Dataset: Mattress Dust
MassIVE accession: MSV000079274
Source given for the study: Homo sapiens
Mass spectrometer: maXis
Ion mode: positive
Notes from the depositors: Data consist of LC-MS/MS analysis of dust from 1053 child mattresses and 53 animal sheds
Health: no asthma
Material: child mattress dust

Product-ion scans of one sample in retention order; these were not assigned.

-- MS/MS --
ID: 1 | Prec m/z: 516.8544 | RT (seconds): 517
m/z,intensité
133.087,100
144.076,77
166.091,70
177.110,84
187.132,48
221.136,49
289.161,38
333.188,54
377.213,76
481.255,42

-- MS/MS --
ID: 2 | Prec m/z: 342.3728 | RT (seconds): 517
m/z,intensité
298.347,4
342.371,100

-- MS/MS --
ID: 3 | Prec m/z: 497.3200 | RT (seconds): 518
m/z,intensité
133.086,4
144.076,2
177.114,3
178.116,2
289.163,2
331.166,1
333.191,2
494.310,4
494.814,3
497.319,100

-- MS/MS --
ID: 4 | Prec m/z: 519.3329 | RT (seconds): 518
m/z,intensité
133.085,4
144.075,6
333.182,6
377.211,4
516.328,3
516.824,4
517.371,20
519.332,100

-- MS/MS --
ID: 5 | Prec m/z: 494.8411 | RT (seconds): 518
m/z,intensité
133.086,100
144.076,75
166.090,37
177.112,93
221.135,31
289.159,31
333.186,54
377.217,53
419.221,38
481.263,44

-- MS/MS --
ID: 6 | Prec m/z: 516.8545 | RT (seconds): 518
m/z,intensité
133.086,38
166.089,59
177.110,54
221.132,45
311.295,100
333.192,54
430.381,41

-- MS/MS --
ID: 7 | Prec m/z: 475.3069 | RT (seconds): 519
m/z,intensité
133.088,3
144.077,2
177.114,2
289.164,2
333.187,3
377.214,3
419.215,2
472.298,4
473.343,11
475.307,100

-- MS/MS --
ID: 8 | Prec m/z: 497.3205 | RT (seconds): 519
m/z,intensité
133.085,5
144.077,3
177.114,4
221.139,2
289.163,2
333.186,2
494.313,3
494.810,3
495.310,3
497.318,100

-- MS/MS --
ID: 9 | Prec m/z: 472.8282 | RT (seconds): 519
m/z,intensité
133.085,100
144.076,92
166.088,72
177.112,53
221.138,59
289.162,42
311.292,37
333.191,49
377.214,79
471.237,100

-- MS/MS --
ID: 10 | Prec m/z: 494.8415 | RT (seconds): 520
m/z,intensité
133.084,82
144.075,72
166.090,64
177.112,100
210.115,66
377.216,78

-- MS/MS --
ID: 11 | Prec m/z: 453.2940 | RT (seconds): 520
m/z,intensité
133.086,3
144.075,4
369.300,4
371.301,2
419.225,2
450.277,3
450.784,3
451.289,2
451.786,3
453.292,100

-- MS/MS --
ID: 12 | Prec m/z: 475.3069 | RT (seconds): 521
m/z,intensité
144.079,6
166.096,3
177.114,5
311.291,5
333.193,3
377.217,4
472.294,4
473.232,4
473.345,12
475.305,100

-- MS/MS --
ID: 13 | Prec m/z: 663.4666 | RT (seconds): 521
m/z,intensité
663.465,100

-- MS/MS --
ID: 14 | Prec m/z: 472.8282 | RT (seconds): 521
m/z,intensité
142.937,11
144.077,5
419.239,6
471.238,100

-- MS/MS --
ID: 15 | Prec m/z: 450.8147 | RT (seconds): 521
m/z,intensité
133.087,7
177.113,8
189.044,7
251.077,6
333.186,8
369.297,100
370.301,23
377.213,6
413.286,5
428.269,5

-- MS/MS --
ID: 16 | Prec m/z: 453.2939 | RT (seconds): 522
m/z,intensité
133.085,6
144.073,6
177.111,5
289.156,7
369.300,4
370.299,5
437.224,7
450.782,4
451.287,4
453.291,100

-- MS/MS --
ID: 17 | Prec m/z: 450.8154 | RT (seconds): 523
m/z,intensité
177.112,6
233.070,5
369.297,100
370.298,26
371.305,8

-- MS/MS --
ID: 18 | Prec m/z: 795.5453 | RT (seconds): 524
m/z,intensité
795.541,100

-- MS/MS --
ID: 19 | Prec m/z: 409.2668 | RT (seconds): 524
m/z,intensité
343.215,69
406.248,50
406.758,85
409.267,100

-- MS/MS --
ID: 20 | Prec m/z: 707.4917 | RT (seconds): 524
m/z,intensité
707.489,100

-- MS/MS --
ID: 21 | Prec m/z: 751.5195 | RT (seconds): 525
m/z,intensité
751.409,1
751.518,100

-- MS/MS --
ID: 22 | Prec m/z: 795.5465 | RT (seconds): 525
m/z,intensité
795.544,100

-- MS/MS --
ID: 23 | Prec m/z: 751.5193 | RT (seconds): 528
m/z,intensité
751.517,100

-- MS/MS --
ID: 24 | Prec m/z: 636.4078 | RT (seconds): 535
m/z,intensité
133.085,5
144.075,6
333.181,7
633.411,7
633.456,9
634.399,6
634.457,5
636.403,100

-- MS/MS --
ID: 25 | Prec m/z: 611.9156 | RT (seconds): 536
m/z,intensité
133.086,54
144.077,39
166.090,53
177.112,100
188.103,39
221.134,47
333.179,55
377.217,52
421.235,37
597.447,42

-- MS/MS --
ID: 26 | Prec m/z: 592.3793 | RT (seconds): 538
m/z,intensité
133.087,3
333.189,3
377.220,3
589.418,6
589.869,4
590.361,3
590.416,4
592.377,100

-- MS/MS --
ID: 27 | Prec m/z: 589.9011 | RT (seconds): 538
m/z,intensité
133.087,69
144.076,78
166.088,78
177.113,65
215.126,65
333.187,82
554.376,100

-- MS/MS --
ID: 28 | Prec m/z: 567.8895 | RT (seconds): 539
m/z,intensité
133.085,98
144.076,65
166.087,55
177.111,100
188.101,79
221.143,73
309.277,77
333.184,76
419.220,67

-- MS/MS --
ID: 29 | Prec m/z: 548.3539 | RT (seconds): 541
m/z,intensité
133.085,6
177.109,4
545.340,3
545.402,10
546.398,3
548.352,100

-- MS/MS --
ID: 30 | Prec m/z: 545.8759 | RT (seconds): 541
m/z,intensité
133.086,100
144.077,68
177.110,83
188.106,62
377.216,95

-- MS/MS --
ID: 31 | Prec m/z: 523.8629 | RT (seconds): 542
m/z,intensité
102.067,71
133.086,69
144.076,65
177.112,100
199.134,79
333.186,53
377.210,74

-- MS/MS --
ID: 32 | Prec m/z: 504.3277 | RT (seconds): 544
m/z,intensité
133.086,9
166.087,4
177.110,6
333.189,3
377.217,5
501.373,11
501.820,4
502.372,12
504.326,100

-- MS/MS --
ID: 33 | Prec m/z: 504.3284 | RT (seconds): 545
m/z,intensité
133.085,8
177.111,5
377.218,6
501.331,4
501.370,19
502.373,8
504.327,100

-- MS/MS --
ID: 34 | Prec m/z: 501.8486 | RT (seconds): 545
m/z,intensité
133.088,64
221.141,53
289.162,100
333.186,78
377.211,80
499.363,63

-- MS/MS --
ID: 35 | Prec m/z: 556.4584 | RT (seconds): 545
m/z,intensité
199.132,82
200.135,16
283.262,100
284.265,23
556.455,31

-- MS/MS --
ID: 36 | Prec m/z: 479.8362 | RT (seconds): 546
m/z,intensité
133.086,100
144.077,100
166.093,39
177.112,90
310.307,48
333.187,59

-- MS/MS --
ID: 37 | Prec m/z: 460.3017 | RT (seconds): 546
m/z,intensité
458.302,18
460.299,100

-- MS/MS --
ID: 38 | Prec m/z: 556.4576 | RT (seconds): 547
m/z,intensité
123.119,6
199.132,88
200.137,9
283.262,100
284.266,24
340.317,10
556.455,27

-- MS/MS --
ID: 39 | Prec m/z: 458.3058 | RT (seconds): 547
m/z,intensité
177.112,33
233.064,18
309.279,31
310.307,24
337.307,34
339.326,27
458.300,100

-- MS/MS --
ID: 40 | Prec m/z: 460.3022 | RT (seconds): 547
m/z,intensité
177.111,6
310.306,9
311.305,10
377.210,8
435.786,8
457.285,6
457.794,8
458.300,20
458.799,14
460.299,100

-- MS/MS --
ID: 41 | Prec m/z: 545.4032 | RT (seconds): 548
m/z,intensité
187.093,2
545.401,100

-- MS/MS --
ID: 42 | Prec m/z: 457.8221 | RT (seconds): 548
m/z,intensité
144.080,33
177.113,42
309.280,100
310.281,34
310.309,53
337.309,51
393.208,40
435.779,33

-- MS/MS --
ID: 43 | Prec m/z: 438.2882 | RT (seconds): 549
m/z,intensité
435.279,8
435.786,8
436.281,8
438.286,100

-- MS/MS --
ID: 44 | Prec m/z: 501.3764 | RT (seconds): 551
m/z,intensité
499.346,2
501.374,100

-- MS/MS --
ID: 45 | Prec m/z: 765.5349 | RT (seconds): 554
m/z,intensité
765.529,100

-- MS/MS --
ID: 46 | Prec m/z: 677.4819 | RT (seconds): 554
m/z,intensité
675.461,4
677.479,100

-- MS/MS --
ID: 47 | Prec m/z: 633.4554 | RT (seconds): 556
m/z,intensité
633.454,100

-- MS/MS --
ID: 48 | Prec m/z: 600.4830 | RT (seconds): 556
m/z,intensité
215.128,72
216.131,9
309.274,7
311.294,100
312.296,16
600.481,25

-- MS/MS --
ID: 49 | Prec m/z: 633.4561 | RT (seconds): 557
m/z,intensité
632.540,1
633.454,100

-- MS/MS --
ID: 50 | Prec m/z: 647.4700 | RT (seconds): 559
m/z,intensité
283.260,2
589.435,2
643.918,7
644.416,5
644.913,3
645.420,3
647.468,100

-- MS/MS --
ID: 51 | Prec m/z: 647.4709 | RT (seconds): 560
m/z,intensité
177.114,2
644.433,2
645.418,2
647.470,100

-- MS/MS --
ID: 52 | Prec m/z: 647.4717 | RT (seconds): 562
m/z,intensité
133.086,8
144.076,5
166.089,6
177.114,8
188.103,5
210.121,6
333.185,7
644.727,7
645.058,4
647.470,100

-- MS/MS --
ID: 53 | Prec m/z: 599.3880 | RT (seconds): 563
m/z,intensité
133.085,8
144.076,7
169.196,6
177.110,5
188.105,5
215.128,7
221.134,7
312.294,4
333.191,4
599.386,100

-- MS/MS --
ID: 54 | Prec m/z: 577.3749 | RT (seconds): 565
m/z,intensité
144.077,7
177.114,5
188.102,4
333.185,4
577.374,100

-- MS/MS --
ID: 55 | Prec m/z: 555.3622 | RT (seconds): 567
m/z,intensité
133.085,9
144.077,7
166.091,4
177.111,4
188.104,3
283.266,3
289.164,3
376.200,3
377.212,3
555.357,100

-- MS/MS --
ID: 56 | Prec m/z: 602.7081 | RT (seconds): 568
m/z,intensité
144.076,25
166.091,15
177.111,16
188.103,25
254.137,10
289.166,18
333.187,16
377.211,17
533.344,15
602.706,100

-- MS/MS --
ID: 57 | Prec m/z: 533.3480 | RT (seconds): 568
m/z,intensité
133.085,4
144.078,4
283.264,2
377.217,3
525.293,2
530.335,3
530.837,4
533.346,100

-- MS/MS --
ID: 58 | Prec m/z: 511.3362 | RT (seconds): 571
m/z,intensité
133.086,7
166.091,10
333.191,7
511.334,100

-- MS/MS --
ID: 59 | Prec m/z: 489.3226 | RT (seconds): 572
m/z,intensité
144.078,6
333.190,5
486.304,5
486.813,5
489.321,100

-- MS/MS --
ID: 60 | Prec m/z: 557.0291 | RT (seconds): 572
m/z,intensité
133.085,81
144.077,80
177.115,100
221.136,68
333.186,87
419.219,48
421.238,46
499.354,46
507.272,48
555.369,81

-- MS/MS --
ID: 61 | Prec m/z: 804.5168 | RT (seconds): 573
m/z,intensité
133.085,5
144.075,5
166.091,4
177.112,4
188.102,3
210.119,2
333.187,3
377.212,3
802.022,4
804.513,100

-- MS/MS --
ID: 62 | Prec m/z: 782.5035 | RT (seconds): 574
m/z,intensité
133.086,5
144.076,4
166.089,2
177.111,4
188.102,3
333.188,2
377.215,3
780.009,2
780.517,2
782.499,100

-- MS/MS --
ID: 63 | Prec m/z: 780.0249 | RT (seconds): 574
m/z,intensité
133.087,100
144.077,46
166.087,68
177.112,77
188.102,33
221.137,31
289.161,18
333.189,28
377.212,24
421.235,19

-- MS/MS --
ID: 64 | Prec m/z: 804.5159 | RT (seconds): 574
m/z,intensité
133.085,5
144.077,5
166.089,7
177.111,9
188.103,4
221.141,5
421.248,5
760.466,4
802.506,4
804.513,100

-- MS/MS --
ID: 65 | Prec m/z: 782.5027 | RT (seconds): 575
m/z,intensité
133.085,5
144.076,4
166.089,5
177.112,4
221.135,2
333.188,3
377.213,3
421.241,2
780.514,2
782.499,100

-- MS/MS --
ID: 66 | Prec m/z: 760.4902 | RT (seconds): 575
m/z,intensité
133.086,3
144.076,3
166.089,3
177.112,3
188.103,2
333.184,2
377.213,2
757.987,2
758.494,2
760.487,100

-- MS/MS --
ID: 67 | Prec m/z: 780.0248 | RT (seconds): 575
m/z,intensité
133.085,87
144.076,54
166.087,45
177.111,100
188.103,46
221.140,38
309.189,23
333.190,22
421.240,28
485.349,30

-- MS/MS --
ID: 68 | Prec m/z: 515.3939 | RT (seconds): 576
m/z,intensité
133.086,1
144.074,1
177.110,2
221.137,1
289.163,1
377.209,1
421.233,1
512.982,3
513.322,1
515.390,100

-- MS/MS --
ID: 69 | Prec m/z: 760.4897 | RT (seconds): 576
m/z,intensité
133.086,4
144.075,3
166.090,2
177.112,3
188.102,2
210.116,2
333.189,3
377.213,2
421.240,2
760.488,100

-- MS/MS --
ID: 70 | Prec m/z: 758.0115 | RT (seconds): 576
m/z,intensité
133.086,100
144.077,69
166.090,84
177.112,82
188.102,39
210.116,24
221.138,38
333.187,29
377.214,31
421.240,31

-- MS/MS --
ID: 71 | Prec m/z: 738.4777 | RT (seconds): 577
m/z,intensité
133.086,3
144.077,4
166.090,2
177.111,3
188.102,1
232.129,1
333.188,2
377.213,2
736.494,1
738.475,100

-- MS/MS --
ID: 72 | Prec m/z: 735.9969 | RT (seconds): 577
m/z,intensité
133.086,100
144.077,80
166.090,82
177.113,90
188.101,53
221.136,34
232.130,28
333.189,42
377.215,70
421.240,24

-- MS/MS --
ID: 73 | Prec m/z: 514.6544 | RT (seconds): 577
m/z,intensité
177.112,42
377.213,58
512.980,89
514.656,100

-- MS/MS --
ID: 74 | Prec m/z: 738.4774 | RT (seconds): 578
m/z,intensité
133.087,3
144.076,3
166.091,2
177.111,3
188.102,1
377.211,2
735.464,1
735.516,1
736.511,1
738.475,100

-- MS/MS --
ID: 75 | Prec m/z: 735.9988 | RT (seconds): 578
m/z,intensité
133.086,100
144.076,53
166.089,36
177.111,65
188.103,32
221.137,16
254.142,16
333.187,25
377.216,34
421.240,23

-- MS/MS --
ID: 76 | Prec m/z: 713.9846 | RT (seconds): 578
m/z,intensité
133.086,100
144.076,98
166.088,70
177.111,92
188.102,50
210.114,30
221.138,29
333.186,38
377.212,52
421.240,35

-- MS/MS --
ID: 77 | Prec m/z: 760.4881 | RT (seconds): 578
m/z,intensité
133.086,6
144.076,9
166.092,7
177.110,8
333.186,4
377.210,4
716.461,20
716.965,12
717.461,5
760.484,100

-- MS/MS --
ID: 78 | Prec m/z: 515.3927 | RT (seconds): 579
m/z,intensité
157.124,1
495.327,2
495.830,1
515.390,100

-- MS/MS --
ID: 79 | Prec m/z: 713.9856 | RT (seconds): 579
m/z,intensité
133.085,100
144.075,100
166.089,80
177.110,72
188.103,42
210.114,23
221.137,35
333.187,40
377.214,58
421.237,31

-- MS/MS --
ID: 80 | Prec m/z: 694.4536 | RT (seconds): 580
m/z,intensité
133.086,3
144.076,2
166.089,2
177.111,2
210.114,1
333.186,1
377.214,2
691.495,3
692.499,2
694.446,100

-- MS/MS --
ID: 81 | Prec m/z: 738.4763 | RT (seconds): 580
m/z,intensité
133.085,5
144.076,5
166.089,5
377.216,4
694.435,7
694.941,7
712.415,3
735.517,12
736.523,7
738.471,100

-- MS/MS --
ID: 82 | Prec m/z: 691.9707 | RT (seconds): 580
m/z,intensité
102.068,19
133.086,100
144.075,96
166.090,66
177.111,67
188.101,44
221.137,29
333.185,44
377.212,53
421.237,28

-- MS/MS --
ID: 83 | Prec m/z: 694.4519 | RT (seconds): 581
m/z,intensité
133.086,2
144.076,2
166.089,1
177.111,2
188.100,1
377.211,1
421.239,1
691.496,1
692.490,1
694.448,100

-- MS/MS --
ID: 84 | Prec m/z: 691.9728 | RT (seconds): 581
m/z,intensité
133.086,100
144.075,66
166.089,43
177.112,77
188.102,31
221.138,24
232.129,22
333.186,44
377.214,48
421.241,24

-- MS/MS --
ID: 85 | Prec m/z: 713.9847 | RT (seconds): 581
m/z,intensité
133.086,100
144.076,62
166.089,38
177.111,59
210.117,33
232.130,39
377.215,37
529.380,28
672.432,54
672.937,44

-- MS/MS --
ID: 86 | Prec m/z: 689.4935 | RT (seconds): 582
m/z,intensité
133.086,98
144.076,74
166.089,70
175.093,23
177.111,100
188.101,51
210.115,27
221.137,39
333.188,43
377.213,49

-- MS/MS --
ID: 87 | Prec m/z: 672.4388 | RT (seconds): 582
m/z,intensité
133.085,2
144.077,2
166.090,1
177.111,2
188.103,1
221.138,1
333.187,1
377.213,1
669.425,1
672.435,100

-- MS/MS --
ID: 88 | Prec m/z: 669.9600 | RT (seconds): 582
m/z,intensité
133.086,100
144.076,80
166.089,85
177.111,77
188.101,46
221.137,40
289.159,23
333.188,37
377.212,60
421.238,25

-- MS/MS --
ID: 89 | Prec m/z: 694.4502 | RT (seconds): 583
m/z,intensité
133.086,3
144.078,2
166.089,3
177.112,2
188.103,3
333.186,1
377.218,2
691.494,13
692.497,7
694.447,100

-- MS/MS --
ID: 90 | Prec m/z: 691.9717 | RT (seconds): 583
m/z,intensité
133.085,100
144.076,81
166.089,75
177.112,74
188.104,36
289.157,33
333.189,47
377.211,41
421.240,38
690.080,33

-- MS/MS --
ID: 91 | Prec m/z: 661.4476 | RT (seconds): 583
m/z,intensité
133.087,82
134.086,28
144.076,61
166.088,63
177.111,100
221.137,32
289.161,32
333.186,60
377.213,63
421.240,31

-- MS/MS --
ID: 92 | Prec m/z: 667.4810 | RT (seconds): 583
m/z,intensité
133.086,94
144.076,96
166.089,73
177.111,100
188.102,37
221.137,36
289.161,21
333.189,32
377.212,52
421.239,28

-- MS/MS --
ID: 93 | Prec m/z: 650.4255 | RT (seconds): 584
m/z,intensité
133.086,2
144.077,2
166.089,1
177.111,1
188.100,1
333.186,1
377.213,1
647.467,3
648.469,1
650.421,100

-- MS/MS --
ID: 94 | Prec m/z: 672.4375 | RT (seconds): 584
m/z,intensité
133.086,2
144.075,3
166.089,3
177.111,2
188.103,1
210.112,1
333.184,2
377.213,2
421.236,1
672.432,100

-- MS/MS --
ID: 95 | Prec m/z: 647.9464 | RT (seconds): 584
m/z,intensité
133.085,100
144.075,87
166.088,51
177.112,78
188.102,31
221.136,33
289.160,22
333.186,41
377.212,53
421.240,34

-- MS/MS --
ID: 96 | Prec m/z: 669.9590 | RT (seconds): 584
m/z,intensité
133.086,100
144.077,58
166.088,67
177.111,95
188.100,50
333.184,52
377.212,52
419.217,20
421.240,43
628.404,19

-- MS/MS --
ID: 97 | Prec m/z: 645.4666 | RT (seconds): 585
m/z,intensité
133.086,100
144.076,69
166.089,53
177.111,73
188.102,25
221.135,21
333.186,30
377.213,47
421.240,24
485.340,18

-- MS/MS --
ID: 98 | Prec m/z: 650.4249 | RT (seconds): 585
m/z,intensité
133.085,2
144.077,2
166.090,1
177.112,1
333.187,1
377.213,1
421.240,1
647.467,7
648.470,4
650.422,100

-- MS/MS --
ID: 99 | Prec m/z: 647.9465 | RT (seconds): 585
m/z,intensité
133.086,100
144.077,69
166.089,92
177.112,78
188.102,26
210.114,20
221.136,32
333.186,39
377.211,46
419.225,24

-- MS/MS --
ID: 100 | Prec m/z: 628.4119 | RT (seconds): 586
m/z,intensité
133.085,2
144.076,2
166.089,1
177.110,1
188.101,1
333.186,1
377.212,1
419.221,1
625.402,1
628.409,100

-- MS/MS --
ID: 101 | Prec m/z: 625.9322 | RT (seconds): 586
m/z,intensité
133.086,100
144.077,100
166.089,58
177.111,90
188.102,31
221.138,27
289.162,31
333.189,52
377.213,66
421.237,34

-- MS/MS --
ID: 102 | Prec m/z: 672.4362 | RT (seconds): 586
m/z,intensité
133.085,4
144.075,5
166.088,3
177.110,5
283.261,5
377.217,3
628.404,14
628.910,9
670.438,3
672.433,100

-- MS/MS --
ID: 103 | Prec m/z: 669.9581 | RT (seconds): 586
m/z,intensité
133.084,38
144.076,44
166.093,19
177.111,27
221.142,26
283.265,37
333.190,18
628.407,100
628.905,64
629.412,56

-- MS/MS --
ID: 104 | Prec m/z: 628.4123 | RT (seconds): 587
m/z,intensité
133.086,2
144.076,1
166.089,1
177.112,2
221.138,1
333.188,1
377.214,2
625.403,1
625.899,1
628.410,100

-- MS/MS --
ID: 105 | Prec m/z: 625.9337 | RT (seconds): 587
m/z,intensité
133.087,89
144.077,79
166.089,56
177.111,100
188.102,26
221.138,33
289.161,29
333.189,52
377.212,50
421.240,34

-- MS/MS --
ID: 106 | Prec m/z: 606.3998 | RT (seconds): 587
m/z,intensité
133.086,2
144.076,2
166.090,1
177.111,2
188.102,1
333.186,1
377.214,1
603.445,6
604.448,6
606.396,100

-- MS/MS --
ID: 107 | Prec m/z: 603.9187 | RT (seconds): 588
m/z,intensité
133.086,100
144.076,81
166.090,46
177.112,99
188.101,29
221.138,28
333.187,41
377.213,69
419.224,22
421.239,29

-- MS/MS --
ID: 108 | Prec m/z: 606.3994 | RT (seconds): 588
m/z,intensité
133.085,2
144.077,2
166.090,1
177.112,2
333.188,1
377.215,1
603.444,15
603.887,1
604.447,12
606.397,100

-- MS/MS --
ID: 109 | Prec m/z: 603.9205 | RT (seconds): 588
m/z,intensité
133.086,90
144.076,86
166.089,73
177.112,100
188.102,44
221.138,25
289.162,24
333.189,45
377.215,54
421.239,22

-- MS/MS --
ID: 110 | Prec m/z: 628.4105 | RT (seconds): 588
m/z,intensité
133.085,2
144.076,2
166.088,2
177.112,2
179.120,1
188.104,1
333.187,2
377.210,1
626.406,1
628.409,100

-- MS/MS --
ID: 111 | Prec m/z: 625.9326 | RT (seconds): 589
m/z,intensité
133.086,100
144.076,55
166.089,37
177.112,73
188.104,39
199.097,27
289.164,29
333.189,34
377.216,62
421.241,29

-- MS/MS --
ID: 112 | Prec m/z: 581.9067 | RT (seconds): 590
m/z,intensité
133.087,98
144.076,100
166.089,66
177.111,83
188.103,30
221.137,29
333.187,39
377.214,60
421.238,43
569.309,31

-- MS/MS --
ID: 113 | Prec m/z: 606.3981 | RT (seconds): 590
m/z,intensité
603.444,77
604.446,60
606.395,100

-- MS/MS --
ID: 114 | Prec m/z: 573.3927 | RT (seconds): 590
m/z,intensité
133.087,100
144.076,54
166.087,37
177.111,71
289.160,26
333.188,45
377.213,60
378.222,26
419.224,31
421.238,46

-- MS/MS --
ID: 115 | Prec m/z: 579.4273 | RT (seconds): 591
m/z,intensité
133.086,100
144.076,66
166.090,62
177.112,77
188.101,30
221.137,35
333.187,49
377.214,45
421.240,37
569.312,29

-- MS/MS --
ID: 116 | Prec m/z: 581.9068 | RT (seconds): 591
m/z,intensité
133.086,83
144.076,50
166.090,44
177.111,100
221.137,20
311.293,27
333.187,31
377.214,53
421.240,20
485.343,25

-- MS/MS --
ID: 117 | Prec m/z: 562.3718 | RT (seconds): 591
m/z,intensité
559.416,37
560.420,30
562.369,100

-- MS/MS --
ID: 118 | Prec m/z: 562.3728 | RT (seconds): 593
m/z,intensité
133.086,2
144.077,2
177.111,2
377.212,1
559.417,30
560.420,27
562.368,100
